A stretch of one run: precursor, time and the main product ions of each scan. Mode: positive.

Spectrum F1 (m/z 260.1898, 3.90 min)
 Peak m/z    I(rel)
 175.0672      1000
 159.0721       380
 147.0722       223
 146.0631       209
 188.0747       186
 186.0939       138
 176.0721       111
 172.0798        93
 162.0597        84
 189.0828        83
 158.0638        74

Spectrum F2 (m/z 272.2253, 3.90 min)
 Peak m/z    I(rel)
 184.0825      1000
 270.1904       935
 172.0807       847
 159.0704       555
 185.0872       504
 186.0930       391
 173.0893       153
 160.0752       138
 175.0678       125
 168.0841       109
 198.0950       107
 187.1026        96
 161.0824        80
 146.0661        75
 188.0750        54
 228.7516        49
 200.1149        46
 174.0546        43
 118.0692        41

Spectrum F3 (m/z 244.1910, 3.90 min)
 Peak m/z    I(rel)
 159.0736      1000
 186.0597       401
 172.0840       302
 187.0652       287
 182.1572       208
 242.1535       193
 173.0851       182
 130.0681       177
  92.0518       172
  93.0513       161
 158.0629       135
 160.0969       135
 175.0783       120
 184.0721       120
 214.1551       115
 230.1033       104

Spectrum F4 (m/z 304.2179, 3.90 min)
 Peak m/z    I(rel)
 286.1853      1000
 287.1912       269
 172.0826       223
 158.0629       173
 198.1000       152
 159.0694       150
 184.0786       129
 183.0703       119
 202.0983       110
 186.0578       103
 175.0669        98
 176.0707        92
 226.1272        87
 162.0547        72
 131.0767        65
 189.0783        59
 214.1178        59
 188.0683        54
 204.0627        54
 302.1848        52
 108.0877        51
 146.0551        51
 128.0513        49
 156.0898        44
 200.1120        44

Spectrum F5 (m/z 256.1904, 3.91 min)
 Peak m/z    I(rel)
 175.0673      1000
 172.0800       770
 186.0589       678
 159.0697       388
 188.0717       375
 176.0749       283
 214.0805       276
 158.0629       270
 184.0737       250
 144.0974       211
 182.0798       191
 215.0983       171
 168.0984       145
 177.0320       138
 145.0554       125
 174.0592       125

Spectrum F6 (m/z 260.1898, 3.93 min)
 Peak m/z    I(rel)
 159.0724      1000
 175.0667       767
 186.0950       376
 172.0782       273
 162.0592       253
 188.0725       171
 176.0719       136
 158.0630       128
 147.0718       114
 160.0765       107
 173.0862        95
 146.0641        79
 130.0698        78
 187.0963        57
 214.1270        50
 189.0794        49

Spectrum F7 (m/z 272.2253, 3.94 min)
 Peak m/z    I(rel)
 184.0795      1000
 159.0711       875
 270.1890       635
 172.0815       395
 185.0862       245
 198.0966       174
 186.0940       154
 168.0873       152
 175.0663       136
 160.0778       111
 173.0872        95
 158.0656        80
 146.0646        69
 174.0986        61
 130.0713        41

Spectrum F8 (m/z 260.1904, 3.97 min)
 Peak m/z    I(rel)
 175.0668      1000
 159.0718       781
 186.0944       370
 172.0800       300
 158.0650       245
 147.0728       228
 188.0765       196
 146.0641       194
 162.0590       168
 176.0712       164
 160.0759        90
 187.0978        83
 189.0793        80
 130.0687        75
 173.0831        74
 258.1809        57
 214.1267        45
 202.0927        41

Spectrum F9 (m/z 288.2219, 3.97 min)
 Peak m/z    I(rel)
 286.1821      1000
 184.0810       546
 159.0699       481
 198.0932       380
 175.0659       306
 189.0868       279
 162.0575       227
 183.0670       191
 188.0782       186
 146.0630       180
 202.0884       178
 172.0820       164
 176.0782       158
 158.0660       148
 199.1021       148
 160.0750       134
 161.0741       112
 186.0625       109
 200.1059       109
 163.0785        96
 270.1954        93
 173.0933        90
 201.0864        87
 120.0443        85
 168.0816        85
 214.1232        85
 262.2910        85
 227.1249        76
 155.0798        68
 219.0235        68
 129.0846        63
 156.0855        60
 212.1121        60
 269.1800        60
 174.0556        57
 268.1769        57

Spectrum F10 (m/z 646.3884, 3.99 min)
 Peak m/z    I(rel)
 260.1671      1000
 261.1752       254
 258.1907       229
 262.1774       145
 202.1094        85
 167.9990        55
 409.1531        45

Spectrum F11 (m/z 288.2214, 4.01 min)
 Peak m/z    I(rel)
 159.0717      1000
 286.1852       791
 175.0661       720
 198.0980       400
 184.0778       348
 188.0791       346
 172.0791       340
 160.0792       296
 147.0739       178
 162.0590       178
 176.0755       165
 158.0610       141
 202.0856       141
 199.1125       136
 186.0742       133
 189.0843       131
 187.0670       120
 226.1275       120
 106.0695       107
 146.0597        92
 185.0793        92
 170.1044        89
 238.1399        89
 174.0678        86
 130.0717        81
 200.0968        81
 181.0236        79
 197.0850        76
 231.1296        71
 209.0741        68
 202.7901        65
 211.1067        63
 260.2001        63
 268.1776        63
 156.0820        58
 214.0968        58

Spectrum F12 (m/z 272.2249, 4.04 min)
 Peak m/z    I(rel)
 159.0716      1000
 270.1886       832
 184.0803       780
 172.0803       612
 185.0871       304
 160.0758       242
 186.0914       212
 173.0863       149
 175.0662       134
 198.0930        95
 168.0849        80
 158.0650        50
 214.1365        50
 144.0486        45
 200.1135        43

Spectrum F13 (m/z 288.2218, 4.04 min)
 Peak m/z    I(rel)
 286.1841      1000
 175.0650       944
 198.0968       863
 159.0729       850
 188.0728       644
 172.0783       413
 184.0813       378
 147.0704       328
 162.0542       319
 185.0867       312
 160.0818       297
 189.0780       297
 183.0789       291
 158.0633       228
 200.0713       197
 173.0888       181
 240.1446       178
 212.1079       159
 174.0646       153
 176.0750       100
 197.0848       100
 208.1165       100
 268.1669       100
 186.0725        94
 130.0680        91
 270.1863        91
 144.0439        87
 204.0901        87
 215.1451        87
 254.1790        84
 202.0916        81
 258.1783        81
 187.0765        78
 226.1178        78
 131.0913        75
 134.0637        75

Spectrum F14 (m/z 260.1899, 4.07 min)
 Peak m/z    I(rel)
 175.0681      1000
 147.0713       194
 188.0762       143
 176.0729       125
 146.0661       113
 189.0808        57

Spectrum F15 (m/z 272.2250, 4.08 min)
 Peak m/z    I(rel)
 270.1897      1000
 159.0714       793
 184.0794       740
 172.0805       581
 185.0873       263
 186.0917       235
 160.0745       151
 168.0867       119
 173.0842       116
 175.0691        98
 130.0704        61
 187.0992        59
 158.0676        55
 198.0913        51
 188.0757        50
 144.0480        48
 183.0677        48

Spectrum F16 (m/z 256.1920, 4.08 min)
 Peak m/z    I(rel)
 175.0638      1000
 186.0599       917
 172.0792       248
 188.0713       231
 159.0708       218
 146.0627       198
 198.0973       193
 162.0567       180
 185.0812       120
 187.0678       120
 184.0807       118
 147.0719       105
 240.1506       103
 128.9907        83
 161.0501        78
 154.0657        75
 182.1056        75
 111.0903        73
 144.0821        65
 158.0630        65
 200.0757        65
 214.0992        65
 176.0750        60
 173.1019        58
 167.0752        53
 174.0593        48

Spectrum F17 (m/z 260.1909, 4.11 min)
 Peak m/z    I(rel)
 175.0685      1000
 147.0715       186
 188.0755       164
 146.0636       118
 176.0710       112
 189.0811        44

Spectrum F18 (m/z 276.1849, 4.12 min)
 Peak m/z    I(rel)
 274.1888      1000
 175.0674       803
 188.0817       166
 273.2062       149
 147.0708       144
 159.0704       140
 176.0712       140
 177.0745       131
 202.0903        91
 214.0993        80
 216.1093        78
 160.0648        67
 186.0843        60
 258.1374        60
 146.0706        58
 161.0825        51
 172.0760        49
 174.0510        47
 200.1121        47
 221.1231        44
 272.8954        42

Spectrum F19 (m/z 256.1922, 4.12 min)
 Peak m/z    I(rel)
 186.0606      1000
 175.0669       744
 159.0712       362
 174.0594       295
 172.0770       233
 187.0610       183
 185.0890       181
 176.0737       176
 188.0921       176
 146.0629       160
 147.0750       155
 184.0761       119
 158.0630       114
  88.0002       111
 104.0507        96
 189.0796        96
 198.0884        83
 226.0891        75
 168.0819        72
 200.0834        72
 216.1093        65
 172.1473        59
 160.0890        57
 173.0955        57
 183.1221        57
 157.0629        52
 158.8413        49
 170.0711        49
 203.0988        49

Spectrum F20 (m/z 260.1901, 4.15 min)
 Peak m/z    I(rel)
 175.0675      1000
 146.0641       183
 188.0754       163
 147.0719       158
 176.0707       130
 189.0824        76
 258.1868        65

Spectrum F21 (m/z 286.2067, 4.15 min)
 Peak m/z    I(rel)
 159.0735      1000
 198.0971       883
 175.0665       798
 184.0814       740
 212.1156       374
 186.0680       334
 146.0651       326
 199.0991       316
 162.0585       294
 284.2028       278
 185.0844       273
 172.0741       262
 158.0695       239
 188.0736       196
 176.0750       194
 147.0744       175
 240.1423       175
 174.0594       170
 144.0536       146
 214.1273       135
 244.1382       133
 183.0746       130
 130.0750       122
 177.0491       114
 270.2065       111
 187.0549       106
 173.0665        98
 171.0785        82
 128.0586        80
 160.0735        80
 161.0826        80
 231.1199        80
 156.0812        74
 202.0937        74
 157.0869        72
 258.1887        72

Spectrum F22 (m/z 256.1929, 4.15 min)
 Peak m/z    I(rel)
 175.0686      1000
 159.0702       897
 186.0606       800
 184.0783       703
 172.0803       322
 185.0891       303
 160.0775       175
 176.0667       167
 146.0618       164
 198.0974       136
 202.0817       114
 158.0551        83
 226.0891        83
 168.0820        78
 145.9628        75
 228.1545        69
 212.0988        58
 240.1409        58
 157.9990        53
 186.2145        53
 188.0657        53
 187.0641        44

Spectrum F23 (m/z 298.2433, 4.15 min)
 Peak m/z    I(rel)
 172.0802      1000
 159.0703       942
 296.2058       523
 153.9946       368
 158.0631       355
 173.0834       323
 184.0799       284
 160.0755       265
 207.0880       206
 242.0809       194
 202.0918       181
 210.0984       161
 132.0858       155
 161.0745       155
 212.0988       155
 186.0754       142
 217.9687       123

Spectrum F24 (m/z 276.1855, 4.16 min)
 Peak m/z    I(rel)
 274.1874      1000
 175.0679       805
 147.0684       179
 188.0779       149
 172.0766       119
 202.0920       113
 159.0710       109
 146.0630        94
 173.0769        86
 189.0737        78
 176.0657        68
 186.0864        65
 162.0548        60
 273.2142        60
 130.0717        59
 178.0514        54
 230.1229        54
 129.0632        48
 174.0866        48
 199.1035        44
 187.1076        43

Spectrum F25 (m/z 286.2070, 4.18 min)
 Peak m/z    I(rel)
 159.0716      1000
 175.0676       928
 184.0795       912
 172.0797       671
 198.0956       560
 162.0595       496
 186.0667       460
 200.0789       420
 188.0780       378
 158.0640       331
 174.0596       323
 185.0854       319
 176.0695       249
 183.0732       179
 212.1188       147
 160.0778       139
 284.2064       137
 270.1888       129
 268.1797       124
 146.0561       118
 201.0780        98
 242.1603        82
 202.0999        80
 199.1025        74
 252.7179        74
 104.0593        70
 196.0785        70
 214.0978        70
 240.1423        70
 147.0662        68
  77.0401        66
 144.1052        66
 173.0822        64
 187.0868        64
 260.2068        64
 156.0422        62

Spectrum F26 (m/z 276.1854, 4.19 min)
 Peak m/z    I(rel)
 274.1874      1000
 175.0679       929
 202.0920       312
 159.0697       235
 176.0699       226
 273.2054       218
 146.0654       217
 188.0784       184
 147.0704       170
 172.0805       107
 162.0582        64
 189.0840        61
 174.0788        43
 130.0790        42

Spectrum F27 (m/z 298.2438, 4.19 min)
 Peak m/z    I(rel)
 172.0820      1000
 159.0712       989
 296.2104       407
 198.0975       310
 104.0118       219
 146.0553       219
 173.0868       182
 211.1019       166
 160.0810       155
 184.0790       150
 230.1229       118
 214.1181       112

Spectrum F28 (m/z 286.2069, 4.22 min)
 Peak m/z    I(rel)
 159.0721      1000
 184.0793       925
 198.0966       835
 175.0676       564
 186.0845       517
 172.0785       397
 162.0597       296
 160.0769       264
 174.0585       261
 158.0603       241
 188.0761       204
 240.1402       199
 202.0825       190
 176.0725       187
 212.1149       171
 199.1037       152
 183.0746       150
 187.0653       147
 146.0645       143
 284.2010       139
 144.0552       133
 147.0755       131
 130.0718       123
 227.1326        99
 171.0745        80
 145.0523        76
 156.0870        73
 226.1236        70
 189.0830        69
 143.0741        67
  91.0579        64
 224.1127        64
 176.8395        55
 238.1401        53
 270.2012        53
 177.0461        51

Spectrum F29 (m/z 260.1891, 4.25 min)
 Peak m/z    I(rel)
 175.0671      1000
 186.0595       904
 258.1530       480
 147.0685       355
 146.0624       351
 188.0756       280
 176.0712       202
 189.0797       194
 187.0608       137
 159.0710        80
 174.0563        74
 202.0930        65
 148.0726        48
 172.0740        43
 143.0762        42

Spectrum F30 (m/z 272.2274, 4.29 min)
 Peak m/z    I(rel)
 159.0722      1000
 184.0812       917
 270.1911       885
 172.0797       668
 185.0865       493
 186.0927       164
 160.0781       142
 173.0845       111
 168.0856        87
 198.0950        55
 175.0673        47

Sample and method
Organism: Pseudomonas aeruginosa
Instrument: microTOF LC
Strain: PA14
Extract: ethyl acetate/methanol
Genotype: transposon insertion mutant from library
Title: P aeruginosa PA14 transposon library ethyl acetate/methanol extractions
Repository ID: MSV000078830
